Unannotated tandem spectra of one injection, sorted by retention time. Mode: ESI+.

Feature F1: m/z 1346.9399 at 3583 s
476.494 23
480.174 32
533.456 17
638.688 28
640.137 71
641.846 56
657.243 24
657.936 58
761.869 18
763.894 29
819.794 35
981.947 38
1037.946 18
1143.104 100
1143.991 77
1153.529 18
1178.804 33
1329.080 61

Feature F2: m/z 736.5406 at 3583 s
125.000 5
184.073 100
185.076 23
186.077 10
294.315 25
295.318 25
296.321 6
495.265 12
551.331 4

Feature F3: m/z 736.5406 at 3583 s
184.023 72
185.048 17
294.291 34
295.321 32
607.525 7
663.575 100
664.616 4
718.853 5

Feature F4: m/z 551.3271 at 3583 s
383.140 5
384.143 7
439.203 18
440.206 41
495.265 27
496.268 100
551.327 5

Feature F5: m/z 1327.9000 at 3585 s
439.342 4
495.411 27
496.428 11
551.399 10
552.478 29
553.437 9
607.618 21
608.604 32
609.534 12
663.606 52
664.562 100
665.670 61
762.732 19

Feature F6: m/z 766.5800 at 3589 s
184.012 24
184.992 11
186.040 9
264.251 4
378.265 100
389.345 47
390.281 9
406.422 4
585.690 12
586.659 11
611.709 5
625.700 44
707.622 15
723.603 7
748.665 24
749.592 8

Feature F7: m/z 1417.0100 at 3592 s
295.745 43
560.056 18
594.733 27
637.795 20
833.684 43
895.839 26
901.017 39
935.784 28
1019.459 22
1205.862 21
1250.955 21
1253.425 22
1296.239 16
1356.697 16
1370.221 100
1371.062 79
1382.338 30
1386.310 44

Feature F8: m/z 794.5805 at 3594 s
184.025 76
526.389 10
653.641 100
663.558 4
735.687 11

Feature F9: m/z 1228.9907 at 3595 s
283.208 45
313.059 13
617.615 24
625.368 16
651.847 23
788.810 68
789.722 100
790.552 29
841.956 12
883.144 11
918.575 27
974.143 14
980.464 11
998.663 18
1160.822 22
1165.006 16
1169.090 13
1211.140 57

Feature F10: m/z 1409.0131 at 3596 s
351.712 28
382.138 31
481.085 48
493.844 39
586.789 32
610.098 30
614.926 33
630.121 42
691.470 32
746.332 31
1086.022 100
1153.219 31
1302.453 77
1308.885 28
1351.910 31
1369.743 58
1376.232 97
1378.167 39

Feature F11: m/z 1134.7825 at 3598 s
292.330 19
310.367 18
433.482 27
452.345 22
454.166 16
488.596 24
498.461 31
531.232 19
541.592 22
560.297 18
584.393 17
595.493 21
638.678 18
671.622 22
971.026 29
971.957 39
972.881 31
1116.895 100

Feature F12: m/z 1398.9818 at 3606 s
488.062 21
640.791 17
745.515 23
746.818 45
762.795 40
764.008 22
788.622 15
791.871 34
827.629 19
834.774 27
1194.749 21
1339.769 22
1340.379 22
1341.685 100
1345.778 17
1377.542 40
1380.414 18
1382.335 16

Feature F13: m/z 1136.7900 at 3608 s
376.382 22
412.479 30
502.570 53
503.472 27
545.775 47
601.758 30
649.655 22
762.357 29
773.815 19
787.892 50
852.640 39
861.170 24
880.122 17
929.733 24
940.901 40
1050.307 23
1119.045 100
1120.045 98

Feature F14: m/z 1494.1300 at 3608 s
184.073 100
551.302 4
605.549 41
606.552 69
607.554 25

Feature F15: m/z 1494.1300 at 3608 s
605.682 71
606.674 100
607.673 48
745.964 4
746.726 34
747.693 60
748.694 38

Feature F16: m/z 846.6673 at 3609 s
184.039 73
283.331 6
506.464 4
507.511 10
508.501 5
589.785 4
591.688 24
660.890 5
661.748 100
663.621 5
705.757 53
786.701 8
787.695 31
788.771 33
811.815 5
828.798 25
829.685 6

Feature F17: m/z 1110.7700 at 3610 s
257.273 28
309.310 26
392.310 39
427.180 25
445.178 28
498.484 23
606.960 29
612.592 47
641.748 30
772.750 27
827.972 30
869.511 24
925.068 28
1052.995 33
1066.035 54
1082.947 26
1093.149 100
1093.945 42

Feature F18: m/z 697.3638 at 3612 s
305.360 20
323.357 100
340.095 27
566.741 5
678.855 4
679.811 17
680.452 71

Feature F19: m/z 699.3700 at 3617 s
305.331 13
323.367 66
325.400 34
340.104 16
341.086 10
342.001 13
680.672 10
681.474 37
682.447 100

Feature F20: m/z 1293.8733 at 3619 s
321.943 15
586.751 23
599.620 12
604.753 100
616.569 16
811.687 15
929.009 50
986.823 29
990.849 16
1002.927 28
1089.087 19
1091.098 75
1182.121 16
1232.531 13
1234.150 47
1259.342 12
1262.161 26
1276.145 69

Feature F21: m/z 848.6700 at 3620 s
184.009 24
663.827 9
707.654 100
788.973 5
789.655 30
790.820 9
830.816 10
831.786 6

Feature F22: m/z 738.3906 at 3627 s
184.111 9
264.275 9
361.373 29
378.349 80
400.421 6
414.269 4
482.448 6
558.728 18
576.773 11
597.605 12
615.706 5
663.558 71
664.741 7
665.545 11
695.639 100
696.762 5
720.002 6
720.781 31

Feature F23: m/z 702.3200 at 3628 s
339.296 23
364.297 100
390.373 13
392.347 12
584.686 4
683.929 7
684.665 22

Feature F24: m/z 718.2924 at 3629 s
184.028 34
339.315 22
340.334 23
378.312 98
379.319 100
380.317 13
392.338 16
393.344 21
577.636 58
699.703 35
700.724 14

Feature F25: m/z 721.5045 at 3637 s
184.032 100
184.984 9
579.699 11
580.620 26

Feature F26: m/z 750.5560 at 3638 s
184.068 51
185.012 12
359.358 13
361.418 35
364.385 100
365.370 10
387.368 58
390.313 66
392.337 45
607.657 31
608.712 24
609.704 81
626.699 9
649.532 10
663.528 27
707.754 21
732.690 64
733.827 8

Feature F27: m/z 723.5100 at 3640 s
184.090 30
185.121 7
371.176 4
373.094 6
599.659 27
608.483 7
663.498 30
664.642 100
665.295 4
667.604 18
704.937 8
705.672 18
706.624 15

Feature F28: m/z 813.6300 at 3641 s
184.044 100
185.042 15
628.683 24
753.999 7
754.705 22
795.844 11

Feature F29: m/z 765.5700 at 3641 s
184.073 100
185.077 33
186.077 23
262.252 27
263.256 16
340.319 4

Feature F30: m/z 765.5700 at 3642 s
184.014 100
185.035 42
186.014 23
262.202 29
263.235 15
378.365 5
379.378 7
584.617 42
585.733 63
586.783 5
587.755 10
602.631 12
603.676 18
624.661 14
667.555 21
747.711 9

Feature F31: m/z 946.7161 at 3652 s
170.138 5
184.073 33
260.207 5
264.268 100
268.741 5
270.747 5
282.279 18
284.334 5
370.669 5
402.095 5
449.352 6
495.265 7
565.672 5
604.611 7
607.384 8
636.587 5
666.930 6
806.898 4

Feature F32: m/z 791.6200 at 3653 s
125.000 6
184.073 100
185.077 33
186.077 23

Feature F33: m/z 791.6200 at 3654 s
184.034 100
185.016 42
186.011 29
606.802 11
610.731 8
611.759 20
629.824 7

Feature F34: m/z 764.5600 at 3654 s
184.092 100
185.092 36
186.079 11
378.405 9
579.702 9
584.796 11
602.825 7
623.596 10
746.856 4

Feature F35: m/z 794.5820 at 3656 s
184.013 40
526.401 4
614.575 7
639.658 4
653.662 100
735.571 26
751.594 22
776.853 5

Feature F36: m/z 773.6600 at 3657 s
184.032 69
631.668 7
632.661 100
755.756 13

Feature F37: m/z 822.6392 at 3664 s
184.031 56
681.712 100
762.681 6
763.678 27

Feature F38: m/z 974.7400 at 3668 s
630.661 7
631.704 11
632.708 26
650.726 11
956.868 100
957.709 6

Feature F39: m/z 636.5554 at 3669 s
313.289 22
363.341 18
601.614 39
618.755 23
619.649 100

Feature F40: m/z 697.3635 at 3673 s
305.328 17
323.364 100
340.042 25
679.126 10
680.340 87

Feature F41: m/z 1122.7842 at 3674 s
309.290 72
485.431 24
489.520 24
591.703 52
606.784 29
658.719 35
692.896 33
774.133 32
786.907 26
907.188 53
979.104 27
1049.135 27
1062.818 37
1066.752 28
1080.056 49
1091.055 47
1091.924 37
1104.988 100

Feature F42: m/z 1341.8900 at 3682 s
644.638 46
746.603 39
810.818 46
1013.320 41
1057.902 37
1130.252 35
1133.899 100
1139.085 77
1179.758 58
1187.142 35
1194.490 41
1252.944 43
1266.190 48
1267.155 61
1282.409 35
1323.647 44
1324.256 90
1325.217 40

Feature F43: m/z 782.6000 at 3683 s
146.982 13
164.008 4
184.073 97
264.268 6
295.319 5
389.305 51
390.308 100
391.311 68
392.292 11
393.296 18
394.298 9
577.515 6
599.500 14
723.490 10

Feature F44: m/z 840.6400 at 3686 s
184.074 100
184.927 6
655.695 64
781.782 12
822.884 7

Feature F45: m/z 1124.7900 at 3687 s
498.387 19
542.493 28
553.245 17
620.628 21
632.863 23
638.922 91
654.692 21
668.445 16
838.864 17
884.937 21
954.885 28
1008.974 17
1066.846 22
1076.472 28
1089.352 40
1092.886 27
1107.084 100
1108.115 73

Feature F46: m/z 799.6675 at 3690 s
184.041 100
184.843 6
658.705 42
781.813 25

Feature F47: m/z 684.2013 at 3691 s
149.045 29
167.055 8
221.084 34
223.063 7
225.042 31
239.094 22
281.051 10
285.009 21
299.061 19
341.017 54
355.069 62
359.028 100
400.984 11
418.995 8
429.088 40
475.002 7

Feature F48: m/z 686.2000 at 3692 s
149.045 53
221.084 53
225.042 45
239.094 34
285.009 26
299.061 21
341.017 52
342.017 28
343.015 51
355.069 54
356.070 34
357.067 58
359.028 96
360.028 53
361.025 100
429.088 22
430.088 19
431.086 50

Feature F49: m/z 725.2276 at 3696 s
323.329 7
361.344 21
362.367 11
364.289 100
365.343 14
600.644 11
601.575 15
608.804 12
627.610 14
665.730 11
666.657 18
668.578 7
669.660 11
681.543 12
682.558 5
706.706 31
707.722 31
708.664 11

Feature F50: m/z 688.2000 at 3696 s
149.045 41
221.084 28
223.080 25
225.042 29
227.039 24
343.015 51
344.015 19
345.013 22
356.070 20
357.067 55
358.067 24
359.033 35
360.028 35
361.025 100
362.025 43
363.023 39
431.086 32
433.083 27

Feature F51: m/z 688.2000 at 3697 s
283.234 5
341.021 4
342.121 5
343.045 14
344.051 6
345.022 8
355.109 5
356.137 7
357.115 20
358.083 8
359.095 10
429.162 14
430.162 28
431.146 100
432.149 60
433.133 87
670.991 6

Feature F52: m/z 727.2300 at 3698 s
364.261 18
365.354 8
414.382 14
415.240 9
563.688 7
585.702 9
586.721 12
596.840 18
609.939 16
667.543 11
668.640 7
669.854 12
670.645 10
683.594 100
684.645 42
708.831 32
709.740 36
710.695 10

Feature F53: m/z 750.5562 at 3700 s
95.085 8
184.073 100
185.077 27
186.077 13
292.300 4
359.255 6
361.273 15
364.259 6
387.289 31
626.584 25

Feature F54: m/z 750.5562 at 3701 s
184.084 34
185.045 9
359.384 10
361.390 14
364.275 100
387.295 40
390.385 84
392.324 35
607.698 6
608.705 6
609.640 23
626.676 72
663.596 14
692.839 8
707.760 8
732.060 7
732.689 48
733.802 8

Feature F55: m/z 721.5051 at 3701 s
184.045 100
185.028 25
186.025 4
364.255 13
580.785 9
581.805 8
598.691 7
607.588 7
663.452 88
664.644 5
666.712 4
703.893 18
704.797 26
705.629 47

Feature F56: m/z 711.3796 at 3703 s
319.355 19
337.342 100
340.045 23
580.762 5
612.710 4
692.867 11
694.264 71

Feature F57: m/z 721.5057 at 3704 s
184.024 100
185.067 6
365.352 9
579.743 6
580.732 15
702.757 9
703.800 10

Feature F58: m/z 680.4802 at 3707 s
184.086 8
311.381 13
427.497 5
568.709 5
606.714 5
619.784 6
620.840 14
622.790 13
623.597 11
624.534 43
627.698 8
634.941 5
644.598 11
645.686 16
648.761 10
661.968 35
662.753 100
663.665 54

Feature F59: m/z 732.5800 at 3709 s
184.029 31
339.334 17
340.339 21
341.330 7
392.359 78
393.348 100
394.334 31
591.639 17
713.713 29
714.709 23

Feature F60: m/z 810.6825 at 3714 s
146.982 24
184.073 100
605.548 8
627.591 27
751.589 9

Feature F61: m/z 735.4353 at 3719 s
184.018 57
185.036 13
322.058 25
323.105 9
379.456 48
380.414 100
612.705 10
663.513 5
718.158 11
718.896 16
719.540 71

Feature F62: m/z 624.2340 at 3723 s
149.044 57
150.043 9
167.055 19
207.031 8
221.084 100
222.084 47
225.042 92
226.042 40
239.094 63
240.095 32
281.050 17
282.050 15
295.102 38
296.103 32
299.061 33
300.061 29
356.069 8
370.122 13

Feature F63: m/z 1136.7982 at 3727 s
421.428 17
424.327 15
531.532 20
591.766 19
617.535 14
632.827 25
650.789 22
757.715 18
776.471 14
812.812 23
852.663 14
880.766 22
956.944 16
1024.996 20
1090.413 37
1091.198 20
1093.236 18
1119.075 100

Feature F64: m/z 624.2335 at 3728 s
149.044 50
167.055 15
207.032 6
221.084 100
225.042 86
227.021 4
239.094 64
281.051 25
295.102 46
299.061 40
313.113 9
355.069 10
359.028 5
369.121 15

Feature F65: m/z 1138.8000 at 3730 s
341.419 20
495.766 20
529.675 15
530.509 16
551.462 25
556.534 29
577.770 15
774.785 15
814.811 19
816.803 18
826.822 24
1001.381 19
1022.961 16
1025.120 15
1067.184 16
1107.179 28
1121.238 100
1129.843 18

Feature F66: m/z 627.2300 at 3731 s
221.113 17
222.094 17
223.108 12
224.088 7
295.108 16
296.151 17
297.156 18
298.138 13
341.379 7
369.151 6
370.235 18
371.176 22
372.189 22
446.238 9
520.288 7
571.643 9
608.759 13
610.176 100

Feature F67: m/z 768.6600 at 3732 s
184.073 7
252.268 12
253.271 11
264.268 100
265.272 95
266.275 26
282.279 12
283.282 11
588.599 4
590.613 7
606.607 4

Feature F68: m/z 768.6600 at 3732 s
264.288 45
265.259 42
266.240 8
586.780 27
587.729 100
588.685 72
589.690 16
590.727 11
604.722 7
605.715 30
606.694 22
709.688 5

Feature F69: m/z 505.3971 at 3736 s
283.128 6
295.335 4
421.473 5
447.456 8
469.574 9
487.556 100

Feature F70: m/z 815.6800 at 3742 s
184.038 100
185.004 24
186.032 8
630.754 7
797.802 30

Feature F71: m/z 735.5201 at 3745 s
184.085 100
185.085 9
379.425 5
593.718 7
716.853 5
717.844 7

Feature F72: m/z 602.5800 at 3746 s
224.237 9
236.237 85
250.252 7
252.268 16
254.247 16
264.268 100
282.279 19
584.575 6
602.582 10

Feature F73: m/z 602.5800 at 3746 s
236.228 24
264.255 37
572.638 16
584.655 100

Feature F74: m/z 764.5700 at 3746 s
184.073 100
185.076 27
186.077 11

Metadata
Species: Homo sapiens
MS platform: LTQ Orbitrap Velos
Preparation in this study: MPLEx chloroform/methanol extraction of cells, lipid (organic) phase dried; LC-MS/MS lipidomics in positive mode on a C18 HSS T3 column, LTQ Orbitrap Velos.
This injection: time: 36 h; treatment: icMERS-CoV infection; material: primary lung fibroblasts; method: lipidomics LC-MS/MS, HSST3 column, positive mode
Study: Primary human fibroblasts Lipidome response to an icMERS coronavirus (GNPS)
